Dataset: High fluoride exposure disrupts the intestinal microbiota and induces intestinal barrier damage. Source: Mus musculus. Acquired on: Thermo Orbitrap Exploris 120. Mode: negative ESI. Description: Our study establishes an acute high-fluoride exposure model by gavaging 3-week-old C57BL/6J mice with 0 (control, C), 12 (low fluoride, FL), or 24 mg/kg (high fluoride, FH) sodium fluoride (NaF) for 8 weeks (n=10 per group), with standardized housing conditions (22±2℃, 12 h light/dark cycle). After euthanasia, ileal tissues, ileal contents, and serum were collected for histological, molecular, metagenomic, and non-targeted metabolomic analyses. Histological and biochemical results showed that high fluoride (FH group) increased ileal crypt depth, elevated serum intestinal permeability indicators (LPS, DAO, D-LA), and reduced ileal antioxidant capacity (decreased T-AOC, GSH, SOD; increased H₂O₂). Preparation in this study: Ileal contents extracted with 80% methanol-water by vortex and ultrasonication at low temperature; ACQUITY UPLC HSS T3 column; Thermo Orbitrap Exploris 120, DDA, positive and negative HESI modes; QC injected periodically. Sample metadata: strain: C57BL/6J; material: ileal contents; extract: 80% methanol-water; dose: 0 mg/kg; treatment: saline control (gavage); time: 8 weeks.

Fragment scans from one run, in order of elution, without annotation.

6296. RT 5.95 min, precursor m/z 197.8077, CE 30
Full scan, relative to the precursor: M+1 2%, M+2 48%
160.842 = 231; 162.839 = 628; 197.808 = 999

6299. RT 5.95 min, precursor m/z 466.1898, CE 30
96.960 = 294; 100.933 = 261; 116.928 = 662; 141.960 = 25; 142.944 = 43; 186.934 = 27; 196.038 = 101; 214.048 = 22; 269.248 = 999; 320.260 = 22; 386.178 = 57; 404.189 = 190; 466.192 = 26

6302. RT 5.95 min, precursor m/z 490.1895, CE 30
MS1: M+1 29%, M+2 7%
99.926 = 42; 100.933 = 372; 116.928 = 999; 141.960 = 40; 142.876 = 25; 142.944 = 59; 186.934 = 29; 304.029 = 22; 392.166 = 65; 410.179 = 38; 424.159 = 30; 428.189 = 141; 433.261 = 28; 454.166 = 39; 490.192 = 32

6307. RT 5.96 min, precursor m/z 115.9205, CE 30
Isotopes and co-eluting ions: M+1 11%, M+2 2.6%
99.926 = 61; 115.920 = 999

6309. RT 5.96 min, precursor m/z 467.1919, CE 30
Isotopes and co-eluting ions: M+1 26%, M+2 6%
96.960 = 322; 98.956 = 76; 100.933 = 423; 101.934 = 156; 116.928 = 923; 117.928 = 336; 141.960 = 50; 142.944 = 54; 143.945 = 42; 152.996 = 61; 180.066 = 40; 196.038 = 147; 269.248 = 999; 270.251 = 465; 387.179 = 118; 404.189 = 38; 405.191 = 328; 467.197 = 37

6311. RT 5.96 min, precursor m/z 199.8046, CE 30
99.925 = 10; 162.839 = 464; 164.836 = 391; 199.805 = 999

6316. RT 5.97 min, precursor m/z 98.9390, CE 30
97.931 = 9; 98.907 = 6; 98.939 = 999

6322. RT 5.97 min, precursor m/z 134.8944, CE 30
134.866 = 22; 134.894 = 999; 134.915 = 5; 134.922 = 6

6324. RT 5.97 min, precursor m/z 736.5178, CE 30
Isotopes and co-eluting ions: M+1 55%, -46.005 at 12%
116.929 = 5; 687.544 = 20; 736.517 = 999

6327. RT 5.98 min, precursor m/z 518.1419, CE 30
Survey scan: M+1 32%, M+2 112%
125.873 = 202; 155.884 = 79; 168.892 = 22; 177.010 = 21; 407.141 = 21; 409.136 = 999; 410.138 = 29; 482.165 = 79

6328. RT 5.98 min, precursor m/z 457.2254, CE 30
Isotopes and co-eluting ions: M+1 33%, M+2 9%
100.933 = 999; 116.928 = 37; 154.944 = 29; 172.955 = 85; 457.232 = 26

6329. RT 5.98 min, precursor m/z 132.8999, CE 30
100.933 = 182; 115.920 = 819; 116.921 = 24; 132.900 = 999

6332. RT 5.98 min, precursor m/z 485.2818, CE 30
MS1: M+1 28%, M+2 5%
53.921 = 40; 99.926 = 6; 100.933 = 7; 127.870 = 9; 412.137 = 30; 413.129 = 10; 449.189 = 5; 485.281 = 999

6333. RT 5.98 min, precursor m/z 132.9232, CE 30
100.933 = 233; 115.920 = 999; 116.921 = 38; 132.923 = 416

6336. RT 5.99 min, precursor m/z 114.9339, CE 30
97.931 = 16; 99.926 = 21; 114.934 = 999

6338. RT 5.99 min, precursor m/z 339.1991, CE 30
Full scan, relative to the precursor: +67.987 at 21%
80.965 = 11; 102.949 = 14; 146.938 = 70; 277.253 = 25; 283.856 = 9; 295.266 = 13; 321.243 = 30; 339.199 = 999

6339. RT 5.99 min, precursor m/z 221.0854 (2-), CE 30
60.487 = 11; 69.034 = 13; 71.050 = 44; 96.960 = 377; 98.501 = 12; 109.326 = 12; 121.030 = 18; 131.907 = 29; 134.037 = 25; 141.973 = 12; 147.902 = 16; 149.097 = 18; 176.859 = 54; 177.912 = 16; 221.085 = 999; 296.334 = 14; 345.209 = 254; 346.212 = 51

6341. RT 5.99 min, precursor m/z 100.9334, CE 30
99.926 = 10; 100.933 = 999

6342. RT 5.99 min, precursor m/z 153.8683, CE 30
68.072 = 7; 83.049 = 6; 84.011 = 7; 153.868 = 999

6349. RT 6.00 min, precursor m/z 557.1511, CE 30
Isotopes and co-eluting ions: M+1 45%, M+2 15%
80.965 = 46; 85.029 = 45; 113.024 = 64; 116.928 = 32; 184.863 = 22; 200.859 = 999; 201.859 = 34

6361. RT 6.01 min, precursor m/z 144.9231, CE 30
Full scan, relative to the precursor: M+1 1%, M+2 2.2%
100.933 = 999; 101.934 = 21

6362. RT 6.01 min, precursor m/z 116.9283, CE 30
99.926 = 15; 116.928 = 999

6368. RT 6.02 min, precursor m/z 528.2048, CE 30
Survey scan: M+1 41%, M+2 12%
99.926 = 72; 100.934 = 324; 116.928 = 999; 139.944 = 64; 155.976 = 40; 156.923 = 28; 156.960 = 40; 180.066 = 41; 197.986 = 21; 200.950 = 20; 335.048 = 20; 430.192 = 52; 448.160 = 34; 466.209 = 61; 490.296 = 41

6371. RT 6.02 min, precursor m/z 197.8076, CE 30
160.842 = 237; 162.839 = 627; 197.808 = 999

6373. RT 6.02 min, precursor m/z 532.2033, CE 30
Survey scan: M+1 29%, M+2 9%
99.926 = 377; 100.933 = 250; 116.928 = 178; 132.905 = 229; 170.921 = 93; 172.937 = 108; 206.942 = 258; 366.174 = 55; 380.187 = 187; 381.197 = 82; 407.176 = 999; 408.180 = 65; 422.183 = 112; 424.164 = 143; 425.186 = 67; 442.208 = 69; 496.181 = 63; 532.204 = 171

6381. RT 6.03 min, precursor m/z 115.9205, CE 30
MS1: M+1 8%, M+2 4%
99.926 = 48; 115.920 = 999

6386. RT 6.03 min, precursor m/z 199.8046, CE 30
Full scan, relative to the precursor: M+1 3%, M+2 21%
99.925 = 10; 162.839 = 469; 164.836 = 432; 199.805 = 999

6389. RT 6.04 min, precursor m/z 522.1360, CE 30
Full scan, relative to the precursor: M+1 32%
57.945 = 41; 116.929 = 23; 127.870 = 239; 129.868 = 84; 140.012 = 22; 152.995 = 76; 155.034 = 22; 157.880 = 93; 159.877 = 32; 170.889 = 22; 383.354 = 21; 411.133 = 999; 411.204 = 36; 412.138 = 85; 413.131 = 549; 484.161 = 83; 486.160 = 56

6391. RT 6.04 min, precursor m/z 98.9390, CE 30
97.931 = 8; 98.907 = 6; 98.939 = 999

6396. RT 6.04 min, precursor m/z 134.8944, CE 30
134.866 = 19; 134.894 = 999; 134.922 = 7

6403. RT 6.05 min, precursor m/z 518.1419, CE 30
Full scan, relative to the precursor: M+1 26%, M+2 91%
125.873 = 196; 155.883 = 72; 407.140 = 21; 409.136 = 999; 410.141 = 27; 482.165 = 95

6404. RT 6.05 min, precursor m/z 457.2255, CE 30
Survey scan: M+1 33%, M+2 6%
100.933 = 999; 101.934 = 20; 116.928 = 38; 154.944 = 35; 172.955 = 100; 409.205 = 21

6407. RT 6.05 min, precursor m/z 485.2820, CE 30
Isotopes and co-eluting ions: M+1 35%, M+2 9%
53.918 = 6; 53.921 = 40; 100.933 = 18; 116.928 = 8; 127.870 = 5; 128.928 = 6; 156.923 = 6; 412.137 = 21; 413.128 = 6; 485.282 = 999

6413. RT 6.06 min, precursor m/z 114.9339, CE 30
41.998 = 5; 97.931 = 20; 99.926 = 34; 114.934 = 999

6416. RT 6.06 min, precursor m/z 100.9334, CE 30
99.926 = 10; 100.933 = 999

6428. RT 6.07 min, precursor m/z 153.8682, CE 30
153.868 = 999

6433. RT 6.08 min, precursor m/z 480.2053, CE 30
116.928 = 45; 214.048 = 25; 283.263 = 999

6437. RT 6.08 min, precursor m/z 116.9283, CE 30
99.926 = 16; 116.928 = 999

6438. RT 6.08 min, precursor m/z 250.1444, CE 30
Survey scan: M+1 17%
227.310 = 15; 250.145 = 999

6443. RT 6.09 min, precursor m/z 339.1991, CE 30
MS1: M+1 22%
66.900 = 6; 138.094 = 6; 146.938 = 19; 163.113 = 7; 199.851 = 7; 275.144 = 5; 339.199 = 999

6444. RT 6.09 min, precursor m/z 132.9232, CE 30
100.933 = 236; 115.920 = 999; 116.921 = 34; 132.923 = 409

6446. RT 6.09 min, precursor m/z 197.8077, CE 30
160.842 = 229; 162.839 = 646; 197.808 = 999

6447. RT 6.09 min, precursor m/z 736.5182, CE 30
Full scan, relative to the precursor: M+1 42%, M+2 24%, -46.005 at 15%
81.837 = 44; 687.543 = 12; 736.517 = 999

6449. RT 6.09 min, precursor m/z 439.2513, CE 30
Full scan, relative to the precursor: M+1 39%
84.939 = 165; 87.045 = 156; 99.926 = 97; 100.934 = 314; 116.928 = 999; 152.996 = 130; 214.046 = 82; 289.147 = 83; 313.238 = 81; 351.323 = 124; 369.337 = 169; 377.250 = 200; 395.260 = 361; 403.286 = 467; 421.243 = 127

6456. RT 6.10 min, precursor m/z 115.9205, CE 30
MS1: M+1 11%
99.926 = 47; 115.920 = 999

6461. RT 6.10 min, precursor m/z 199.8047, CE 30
99.926 = 12; 162.839 = 439; 164.836 = 396; 199.805 = 999

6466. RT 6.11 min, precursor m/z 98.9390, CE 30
97.931 = 11; 98.907 = 6; 98.939 = 999

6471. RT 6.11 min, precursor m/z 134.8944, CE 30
134.868 = 26; 134.894 = 999; 134.915 = 5; 134.921 = 7

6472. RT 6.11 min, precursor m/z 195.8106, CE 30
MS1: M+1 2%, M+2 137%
160.842 = 844; 195.810 = 999

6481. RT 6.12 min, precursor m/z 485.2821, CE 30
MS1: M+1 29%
53.921 = 44; 100.933 = 16; 116.928 = 14; 485.279 = 999

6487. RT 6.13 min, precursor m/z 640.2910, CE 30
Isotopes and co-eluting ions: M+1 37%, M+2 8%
116.928 = 999

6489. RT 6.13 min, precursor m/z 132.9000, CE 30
100.933 = 227; 115.921 = 999; 116.920 = 29; 132.900 = 739

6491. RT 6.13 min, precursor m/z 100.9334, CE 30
99.926 = 11; 100.933 = 999

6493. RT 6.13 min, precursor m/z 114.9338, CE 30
41.998 = 6; 97.931 = 18; 99.926 = 25; 114.934 = 999

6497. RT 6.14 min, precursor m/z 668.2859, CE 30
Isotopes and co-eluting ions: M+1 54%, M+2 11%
100.933 = 999; 101.934 = 22; 116.929 = 24; 144.923 = 611

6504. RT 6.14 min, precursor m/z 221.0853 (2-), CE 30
65.814 = 13; 71.050 = 34; 72.758 = 15; 86.139 = 15; 96.960 = 388; 109.310 = 14; 131.882 = 17; 131.907 = 24; 147.902 = 28; 176.860 = 37; 177.091 = 15; 221.085 = 999; 345.209 = 246; 346.215 = 41

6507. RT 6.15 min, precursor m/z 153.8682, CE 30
153.868 = 999; 153.901 = 6

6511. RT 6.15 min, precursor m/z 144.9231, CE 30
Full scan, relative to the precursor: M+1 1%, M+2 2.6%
100.933 = 999

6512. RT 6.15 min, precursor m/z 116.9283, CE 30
99.926 = 15; 116.928 = 999

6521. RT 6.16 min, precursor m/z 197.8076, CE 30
160.842 = 225; 162.839 = 599; 197.808 = 999

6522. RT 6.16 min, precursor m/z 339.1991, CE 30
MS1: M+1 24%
74.025 = 17; 76.029 = 5; 146.938 = 13; 163.113 = 6; 199.851 = 6; 339.199 = 999

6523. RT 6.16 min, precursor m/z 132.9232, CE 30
100.933 = 217; 115.920 = 999; 116.920 = 31; 132.923 = 386

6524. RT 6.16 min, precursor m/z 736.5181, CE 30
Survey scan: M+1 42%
100.933 = 10; 144.923 = 8; 687.546 = 14; 736.517 = 999

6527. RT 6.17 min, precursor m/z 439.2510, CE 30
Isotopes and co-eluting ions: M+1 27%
84.939 = 22; 86.050 = 11; 87.046 = 12; 99.925 = 15; 100.934 = 36; 101.934 = 12; 112.876 = 10; 116.928 = 167; 121.135 = 10; 137.893 = 11; 152.996 = 16; 351.324 = 16; 377.251 = 16; 395.261 = 52; 439.256 = 999

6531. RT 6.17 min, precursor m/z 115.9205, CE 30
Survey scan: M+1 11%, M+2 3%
99.926 = 45; 115.920 = 999

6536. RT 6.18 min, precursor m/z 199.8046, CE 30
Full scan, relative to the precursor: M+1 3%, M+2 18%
99.925 = 21; 162.839 = 454; 164.836 = 406; 199.805 = 999

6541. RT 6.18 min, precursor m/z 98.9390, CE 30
97.931 = 10; 98.907 = 6; 98.939 = 999

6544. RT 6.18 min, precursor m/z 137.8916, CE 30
93.035 = 9; 137.891 = 999

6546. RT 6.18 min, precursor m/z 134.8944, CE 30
134.866 = 20; 134.894 = 999; 134.915 = 5; 134.922 = 7

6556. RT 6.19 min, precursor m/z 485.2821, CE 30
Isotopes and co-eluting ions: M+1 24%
53.918 = 6; 53.921 = 42; 100.933 = 35; 116.928 = 32; 485.281 = 999

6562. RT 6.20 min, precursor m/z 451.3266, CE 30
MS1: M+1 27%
78.959 = 172; 91.040 = 310; 114.055 = 129; 152.996 = 231; 255.232 = 334; 271.239 = 170; 300.745 = 147; 405.263 = 999; 446.300 = 140

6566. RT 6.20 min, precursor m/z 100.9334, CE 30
99.925 = 9; 100.933 = 999

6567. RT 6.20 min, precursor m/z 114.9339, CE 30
41.998 = 6; 97.931 = 15; 99.926 = 28; 114.934 = 999

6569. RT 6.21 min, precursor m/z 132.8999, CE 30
100.933 = 212; 115.920 = 924; 116.920 = 24; 132.900 = 999
